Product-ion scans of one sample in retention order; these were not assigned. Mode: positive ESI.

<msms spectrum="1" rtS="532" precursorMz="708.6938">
<mz>59.064 264.269 381.301 383.317 409.330 411.347 435.347 575.503 577.520 603.535 607.572 623.506 632.634 650.648 664.661 672.627 682.594 682.666 706.458 708.696</mz>
<intensity>14 1 1 1 6 2 2 2 1 3 1 1 5 1 1 11 3 1 2 100</intensity>
</msms>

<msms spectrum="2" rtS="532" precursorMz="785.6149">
<mz>59.063 184.073 185.076 308.944 364.267 409.335 433.354 435.347 488.382 575.497 591.180 599.501 603.529 609.177 632.625 632.651 708.621 708.700 727.565 744.460 744.554 744.587 748.599 749.370 749.470 749.545 749.614 749.683</mz>
<intensity>18 43 6 3 3 3 3 3 3 4 4 37 11 5 8 3 7 57 9 6 5 17 5 3 4 100 55 3</intensity>
</msms>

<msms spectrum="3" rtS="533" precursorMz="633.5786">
<mz>252.269 253.273 264.269 265.272 282.279 283.282 368.388 369.391 599.503 602.512 603.626 614.620 615.627 631.638</mz>
<intensity>8 6 100 66 14 11 2 3 18 19 8 17 33 4</intensity>
</msms>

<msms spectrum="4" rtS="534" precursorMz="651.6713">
<mz>252.269 264.269 265.272 282.280 283.282 603.623 615.627 632.631 633.636</mz>
<intensity>3 26 20 4 3 3 10 2 100</intensity>
</msms>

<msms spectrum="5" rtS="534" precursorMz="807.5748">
<mz>184.073 185.076 549.489 748.514 772.549 782.568 786.598 788.542 804.002 807.569</mz>
<intensity>48 4 2 2 2 25 78 2 2 100</intensity>
</msms>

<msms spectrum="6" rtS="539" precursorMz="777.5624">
<mz>235.052 291.115 347.178 385.232 386.277 441.292 591.398 647.459 777.564</mz>
<intensity>2 6 11 3 2 17 8 100 31</intensity>
</msms>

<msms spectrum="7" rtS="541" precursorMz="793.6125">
<mz>184.072 197.080 235.096 237.111 263.130 271.239 309.183 337.274 339.197 355.187 423.383 579.531 611.576 651.533 652.537 685.612 703.625 720.513 720.541 720.575 720.651 729.559 735.573 743.577 761.590 763.596 775.602 793.609</mz>
<intensity>2 4 1 1 1 1 1 7 1 2 10 2 1 1 18 22 6 1 1 1 17 4 1 1 3 1 2 100</intensity>
</msms>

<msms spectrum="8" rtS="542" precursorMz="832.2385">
<mz>184.072 221.083 239.094 281.049 299.061 355.070 359.025 415.038 429.089 503.106 577.127 652.538 685.612 735.579 761.593 793.609 832.239</mz>
<intensity>3 2 3 3 5 22 1 3 3 4 2 16 2 2 2 73 100</intensity>
</msms>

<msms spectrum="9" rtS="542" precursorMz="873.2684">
<mz>59.063 184.072 299.061 355.069 429.088 503.110 575.499 593.195 599.502 793.607 831.716 832.239 832.583 873.267</mz>
<intensity>2 100 4 14 3 4 3 2 5 16 5 96 4 46</intensity>
</msms>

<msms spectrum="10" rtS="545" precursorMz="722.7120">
<mz>59.063 264.268 407.315 421.332 423.345 425.362 603.534 617.549 646.650 664.660 686.641 722.713</mz>
<intensity>10 1 1 2 1 4 4 2 6 1 49 100</intensity>
</msms>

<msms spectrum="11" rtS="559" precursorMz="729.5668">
<mz>264.269 282.279 309.185 339.286 347.202 396.423 457.317 630.650 642.655 660.523 660.589 660.662 729.560</mz>
<intensity>22 4 3 2 2 2 2 2 8 4 3 83 100</intensity>
</msms>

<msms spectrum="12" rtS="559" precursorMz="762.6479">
<mz>184.073 185.075 263.238 379.283 407.317 463.376 465.392 467.406 489.393 491.407 517.426 519.438 521.458 547.472 573.486 575.503 601.518 603.536 657.573 660.664 685.613 727.614 729.489 729.563 730.566 745.633 760.265 762.658</mz>
<intensity>13 1 1 2 1 8 13 5 11 3 2 1 1 3 7 11 8 1 1 8 2 1 1 27 1 3 1 100</intensity>
</msms>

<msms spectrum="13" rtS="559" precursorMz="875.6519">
<mz>184.072 463.379 465.392 467.409 489.394 491.407 547.464 573.483 575.502 577.509 593.495 601.520 602.523 690.645 729.558 730.563 762.507 762.596 762.655 762.754 793.628 801.589 816.597 817.607 845.641 857.734 872.887 875.651</mz>
<intensity>3 2 4 1 3 1 1 2 5 1 1 3 1 2 2 1 1 24 24 1 2 2 2 10 4 1 1 100</intensity>
</msms>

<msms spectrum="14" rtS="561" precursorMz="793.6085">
<mz>184.073 197.081 355.191 489.397 491.407 493.429 513.391 519.440 571.472 599.501 652.536 729.562 761.580 771.645 788.511 788.609 788.675 791.121</mz>
<intensity>4 6 2 4 50 3 2 3 3 33 14 3 2 12 3 17 100 2</intensity>
</msms>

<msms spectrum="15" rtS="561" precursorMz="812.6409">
<mz>184.072 197.080 491.409 599.502 652.539 788.672 793.625 795.628 812.652</mz>
<intensity>5 14 3 2 7 8 100 10 97</intensity>
</msms>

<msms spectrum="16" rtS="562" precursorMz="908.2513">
<mz>221.085 239.095 299.061 355.070 356.070 357.069 359.028 429.087 430.092 431.091 503.104 793.623 812.640 889.238 905.781 906.260 908.257</mz>
<intensity>2 3 4 15 2 4 5 19 4 7 3 4 10 2 36 90 100</intensity>
</msms>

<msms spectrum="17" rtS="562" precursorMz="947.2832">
<mz>59.063 299.062 355.071 356.069 357.074 429.088 430.089 431.086 580.539 812.645 905.779 906.263 907.785 908.257 908.560 947.284</mz>
<intensity>5 3 7 2 3 10 4 6 2 3 12 30 45 100 3 91</intensity>
</msms>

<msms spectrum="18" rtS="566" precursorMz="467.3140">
<mz>147.116 149.131 151.074 161.132 169.084 175.148 181.085 195.099 197.080 211.095 215.177 217.194 219.099 221.116 223.095 231.101 237.111 245.116 251.127 257.225 263.128 283.242 417.278 435.288 437.305 449.303 455.314 467.315</mz>
<intensity>2 2 2 2 2 2 3 2 52 2 2 4 2 2 2 3 5 2 2 2 2 2 2 5 2 7 18 100</intensity>
</msms>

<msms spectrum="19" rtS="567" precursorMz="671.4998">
<mz>149.131 161.131 163.147 189.164 197.080 229.194 237.111 263.129 475.430 575.406 577.431 603.439 627.478 639.475 641.487 645.484 653.495 659.503 671.502</mz>
<intensity>1 1 1 1 24 1 2 1 1 1 1 1 1 2 1 9 2 37 100</intensity>
</msms>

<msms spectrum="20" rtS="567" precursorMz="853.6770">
<mz>59.064 197.082 671.505 713.551 850.984 853.681</mz>
<intensity>14 2 1 12 1 100</intensity>
</msms>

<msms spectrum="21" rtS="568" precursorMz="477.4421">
<mz>135.120 147.119 149.132 163.148 169.087 177.162 181.087 185.094 189.162 195.103 197.080 203.180 231.211 237.111 245.120 265.145 353.210 353.249 367.229 381.241 387.256 395.293 395.368 399.254 409.266 423.291 441.299 477.445</mz>
<intensity>5 4 5 6 4 6 7 5 7 4 65 6 6 6 4 4 4 5 8 6 7 6 6 35 8 12 100 100</intensity>
</msms>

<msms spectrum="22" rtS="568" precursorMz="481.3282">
<mz>147.115 149.133 161.134 163.150 173.130 181.086 197.081 199.073 203.176 217.196 231.103 237.113 243.213 263.127 271.242 285.257 299.157 319.192 339.316 353.246 381.348 399.252 423.289 441.301 449.312 477.329 477.445 481.333</mz>
<intensity>4 4 6 5 4 4 65 4 4 7 6 5 6 5 4 5 5 5 4 5 4 30 14 64 4 4 100 58</intensity>
</msms>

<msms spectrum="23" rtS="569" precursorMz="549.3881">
<mz>145.099 161.131 169.085 177.159 189.164 195.035 197.081 199.145 231.212 233.117 237.113 251.129 255.207 257.223 287.147 395.292 399.241 399.276 423.284 441.296 477.360 477.437 477.460 477.510 481.331 507.218 507.349 549.391</mz>
<intensity>4 6 8 4 6 4 100 4 5 5 8 6 7 7 5 4 6 4 8 24 9 27 13 4 40 5 78 91</intensity>
</msms>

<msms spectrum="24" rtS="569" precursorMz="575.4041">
<mz>151.073 161.138 163.150 169.086 197.081 201.169 205.085 209.086 217.194 219.102 229.198 231.104 231.210 237.117 365.323 399.245 441.298 449.302 477.445 481.328 507.342 507.362 517.364 549.393 549.491 549.506 557.387 575.409</mz>
<intensity>5 3 7 4 100 4 4 5 4 5 3 8 3 7 4 8 16 5 35 35 24 13 4 84 4 4 4 77</intensity>
</msms>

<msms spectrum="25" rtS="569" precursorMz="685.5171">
<mz>149.132 187.145 189.165 197.081 203.177 237.111 245.228 257.228 263.244 441.304 477.430 477.451 479.317 481.326 507.352 549.367 549.393 549.482 549.546 574.981 575.214 575.262 575.344 575.407 575.436 575.503 575.597 685.523</mz>
<intensity>4 6 3 75 4 5 3 5 3 22 7 9 5 21 29 5 41 12 6 3 3 6 3 60 7 100 8 73</intensity>
</msms>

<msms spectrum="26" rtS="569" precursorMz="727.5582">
<mz>149.132 173.134 197.080 237.110 313.288 381.242 399.253 441.296 477.445 481.323 481.365 507.355 507.392 511.369 549.385 549.409 549.494 575.404 575.498 626.985 685.391 685.418 685.456 685.522 685.614 685.642 725.262 727.565</mz>
<intensity>4 5 48 8 4 3 3 4 8 6 4 12 3 3 14 12 7 46 63 4 4 3 5 62 6 3 3 100</intensity>
</msms>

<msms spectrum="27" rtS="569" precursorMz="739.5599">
<mz>197.081 203.178 229.189 237.109 291.154 337.281 438.364 439.373 440.382 441.320 465.394 466.395 477.440 481.325 507.341 549.389 549.480 550.502 575.406 575.499 577.520 578.517 606.560 685.516 727.565 727.648 727.731 739.562</mz>
<intensity>39 3 5 5 3 4 4 6 10 5 13 24 3 6 6 13 4 3 22 28 8 22 4 48 80 16 4 100</intensity>
</msms>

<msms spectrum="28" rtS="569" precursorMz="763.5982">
<mz>184.072 197.080 237.113 437.361 439.374 440.381 465.389 466.397 467.406 494.431 549.385 549.497 575.412 575.501 577.523 578.523 606.551 685.514 727.564 727.664 727.707 738.669 739.307 739.401 739.506 739.565 739.661 763.603</mz>
<intensity>6 11 3 4 8 8 6 15 3 3 6 3 6 13 9 19 5 16 41 3 3 4 2 3 4 75 53 100</intensity>
</msms>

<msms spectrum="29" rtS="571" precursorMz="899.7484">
<mz>184.073 197.081 237.112 279.232 509.368 599.557 601.516 602.525 603.531 604.533 605.544 614.482 615.491 616.502 617.511 618.516 619.522 643.519 763.603 777.616 795.628 812.533 812.654 817.610 899.760</mz>
<intensity>1 8 1 1 1 1 1 1 6 1 1 2 3 2 16 1 3 1 1 2 16 1 37 18 100</intensity>
</msms>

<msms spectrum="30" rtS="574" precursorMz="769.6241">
<mz>463.378 465.390 467.410 489.388 491.408 493.425 513.389 519.439 547.469 575.502 603.534 623.500 627.529 628.535 764.524 764.675 767.201 769.630</mz>
<intensity>2 1 9 1 9 1 1 1 1 10 4 1 1 4 1 27 1 100</intensity>
</msms>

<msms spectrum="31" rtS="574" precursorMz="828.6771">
<mz>211.096 531.442 533.451 597.487 599.503 628.537 645.480 764.675 769.474 769.630 811.679</mz>
<intensity>5 8 5 5 3 4 2 4 3 100 5</intensity>
</msms>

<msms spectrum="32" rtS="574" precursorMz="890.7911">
<mz>337.273 491.373 531.440 533.454 545.456 569.454 571.469 573.485 575.502 577.517 589.482 591.496 593.512 595.466 597.485 599.501 601.518 603.530 617.511 619.526 623.505 645.487 769.632 805.554 828.552 828.697 855.741 873.750</mz>
<intensity>4 4 6 3 17 9 6 5 61 34 8 42 22 4 4 17 3 5 100 5 5 6 16 4 17 51 23 53</intensity>
</msms>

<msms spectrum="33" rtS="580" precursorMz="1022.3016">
<mz>59.064 264.269 265.273 299.060 355.069 429.087 503.108 602.589 603.589 605.610 621.601 897.693 979.817 980.275 1022.302</mz>
<intensity>3 6 3 4 4 7 7 6 14 2 3 6 9 95 100</intensity>
</msms>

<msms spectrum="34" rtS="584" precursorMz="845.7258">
<mz>543.437 545.456 546.457 547.468 548.471 549.478 550.482 569.455 571.471 572.470 573.487 574.491 575.502 576.502 577.512 597.486 598.492 599.499 600.498 601.515 602.513 743.616 787.601 803.682 825.698 828.708 842.722 845.733</mz>
<intensity>2 25 4 25 7 4 3 5 8 2 9 2 7 3 2 16 2 10 4 5 2 2 2 2 9 8 34 100</intensity>
</msms>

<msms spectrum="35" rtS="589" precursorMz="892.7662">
<mz>311.236 313.272 451.370 477.393 493.386 547.470 571.472 573.484 575.502 577.518 579.529 591.496 593.512 595.472 597.486 599.502 601.517 619.470 619.527 623.502 647.503 857.761 859.719 875.712 875.762 877.728 889.679</mz>
<intensity>3 2 2 3 3 41 4 3 10 35 2 4 13 6 7 4 14 6 25 8 5 7 3 7 17 100 57</intensity>
</msms>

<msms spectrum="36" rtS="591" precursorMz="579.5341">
<mz>263.236 337.274 519.440 573.488 573.579 573.614 575.389 575.504 575.566 575.607 579.537</mz>
<intensity>2 3 44 84 2 2 3 100 3 2 33</intensity>
</msms>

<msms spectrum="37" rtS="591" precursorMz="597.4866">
<mz>67.056 123.118 133.106 135.117 147.120 149.132 161.134 175.147 243.214 245.231 261.221 263.236 317.251 337.272 519.441 519.520 573.489 575.453 575.505 575.620 579.264 579.533 579.583 597.487</mz>
<intensity>1 1 1 1 1 1 1 1 1 2 1 1 1 1 11 1 23 1 30 1 1 18 1 100</intensity>
</msms>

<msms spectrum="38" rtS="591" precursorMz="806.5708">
<mz>184.073 519.443 573.490 575.503 579.536 597.486 599.502 788.783 806.570</mz>
<intensity>16 4 7 7 4 43 100 3 73</intensity>
</msms>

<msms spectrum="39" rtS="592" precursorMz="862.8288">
<mz>59.063 519.442 521.456 545.456 547.469 549.495 551.506 553.475 573.490 575.502 577.523 601.519 603.532 605.556 783.678 801.710 818.727 833.598 833.731 845.720 859.953 859.994 862.835</mz>
<intensity>5 39 77 20 51 8 13 4 51 25 9 52 9 4 3 7 35 27 100 5 5 3 43</intensity>
</msms>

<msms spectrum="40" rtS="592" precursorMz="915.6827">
<mz>521.459 547.471 573.492 601.521 818.724 833.595 833.729 862.696 862.808 862.849 891.546 891.692 915.688</mz>
<intensity>1 1 1 1 1 1 2 29 1 1 1 12 100</intensity>
</msms>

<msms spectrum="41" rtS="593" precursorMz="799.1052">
<mz>217.017 252.268 264.268 282.282 384.384 411.047 587.044 587.067 605.077 618.612 630.619 648.460 648.512 648.631 781.081 799.112</mz>
<intensity>49 6 17 2 2 100 5 2 39 5 14 3 14 40 3 14</intensity>
</msms>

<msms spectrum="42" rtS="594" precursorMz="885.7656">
<mz>59.063 559.469 561.486 586.492 587.491 588.499 597.486 599.503 601.513 839.707 849.690 856.735 859.750 868.735 882.874 882.954</mz>
<intensity>100 11 7 3 6 3 6 12 5 5 25 48 97 6 12 15</intensity>
</msms>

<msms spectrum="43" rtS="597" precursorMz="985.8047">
<mz>599.502 600.506 601.510 602.514 623.507 650.521 651.528 652.528 900.702 925.722 927.731 932.772 945.770 948.796 949.695 949.790 985.790</mz>
<intensity>4 6 5 5 2 5 9 7 3 46 3 8 27 3 13 100 10</intensity>
</msms>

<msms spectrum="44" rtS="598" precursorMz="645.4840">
<mz>147.123 163.146 197.081 237.109 263.122 269.220 299.164 399.187 399.247 399.325 467.318 467.364 602.533 603.437 603.527 603.636 645.483</mz>
<intensity>2 3 16 5 2 4 2 2 8 4 14 3 5 24 100 3 14</intensity>
</msms>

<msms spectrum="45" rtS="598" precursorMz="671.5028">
<mz>149.130 159.114 161.132 197.080 203.176 257.239 287.174 299.165 399.237 399.258 399.321 467.327 467.399 603.446 603.530 645.482 645.495 645.530 645.562 671.507</mz>
<intensity>3 3 3 27 3 3 3 3 2 5 2 10 6 32 100 9 9 20 3 58</intensity>
</msms>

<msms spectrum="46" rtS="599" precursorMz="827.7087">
<mz>184.073 501.396 549.491 571.476 599.499 603.532 671.502 758.569 781.557 781.626 781.715 781.776 827.711</mz>
<intensity>10 3 2 2 2 3 3 100 11 22 4 3 45</intensity>
</msms>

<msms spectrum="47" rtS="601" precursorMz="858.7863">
<mz>263.237 559.472 561.487 563.503 573.488 575.505 585.490 587.504 599.504 601.519 823.719 832.735 841.729 853.729 856.039</mz>
<intensity>3 11 100 4 5 4 2 5 64 10 3 3 32 24 2</intensity>
</msms>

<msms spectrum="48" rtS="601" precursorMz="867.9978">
<mz>263.238 559.473 561.488 563.505 573.488 575.505 585.490 587.504 599.504 601.520 841.728 858.753</mz>
<intensity>3 8 100 3 4 2 2 3 61 8 14 44</intensity>
</msms>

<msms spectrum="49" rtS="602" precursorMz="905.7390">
<mz>525.467 543.477 597.491 599.502 601.519 861.728 879.744 905.742</mz>
<intensity>2 3 8 15 4 6 100 37</intensity>
</msms>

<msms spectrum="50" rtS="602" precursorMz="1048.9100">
<mz>195.035 264.269 599.500 630.618 876.714 901.728 903.729 937.797 951.739 961.691 961.797 1048.911</mz>
<intensity>14 3 5 5 4 7 5 22 100 12 82 52</intensity>
</msms>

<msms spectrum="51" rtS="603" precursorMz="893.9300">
<mz>211.208 239.239 263.238 521.456 523.474 547.473 549.486 575.504 603.537 820.742</mz>
<intensity>3 3 4 18 75 92 18 100 6 11</intensity>
</msms>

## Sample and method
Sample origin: Rattus norvegicus
Preparation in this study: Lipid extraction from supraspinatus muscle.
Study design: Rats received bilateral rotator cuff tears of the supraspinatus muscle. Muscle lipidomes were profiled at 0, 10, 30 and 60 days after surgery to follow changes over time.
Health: rotator cuff tear
Material: supraspinatus muscle
Time: 0 days after surgery
Setting: right shoulder
Dataset: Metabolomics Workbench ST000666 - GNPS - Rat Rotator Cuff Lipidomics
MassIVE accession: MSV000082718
